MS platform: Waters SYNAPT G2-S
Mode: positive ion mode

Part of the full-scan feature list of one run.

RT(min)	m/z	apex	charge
20.69	833.225	3.4e2	-
20.69	311.163	1.6e2	-
20.69	480.979	1.5e2	-
20.69	570.595	1.4e2	-
20.72	711.207	3.4e2	1
20.72	226.181	2.9e2	-
20.72	335.341	1.5e2	-
20.72	780.148	1.2e2	-
20.74	226.012	3.8e2	-
20.74	260.956	2.3e2	-
20.74	213.112	2.1e2	-
20.74	224.025	1.5e2	-
20.74	360.957	1.4e2	-
20.76	480.970	1.3e2	-
20.77	429.237	1.9e2	-
20.79	284.046	3.1e2	-
20.79	281.050	2.1e2	-
20.79	189.113	1.7e2	-
20.79	802.250	1.3e2	-
20.79	320.295	1.2e2	-
20.81	262.984	1.9e2	-
20.81	200.971	1.5e2	-
20.81	414.946	1.3e2	-
20.82	326.379	3.3e2	1
20.82	171.149	3.3e2	-
20.82	346.309	1.9e2	-
20.82	400.976	1.4e2	-
20.82	803.239	1.2e2	-
20.84	170.128	3.9e2	-
20.84	139.123	2.4e2	-
20.84	103.006	2.1e2	-
20.84	269.301	2.0e2	-
20.86	144.033	4.5e2	-
20.86	550.633	2.4e2	-
20.86	209.155	1.7e2	-
20.86	226.177	1.6e2	-
20.86	421.971	1.4e2	-
20.86	614.480	1.2e2	-
20.88	262.979	3.9e2	-
20.88	230.140	3.6e2	-
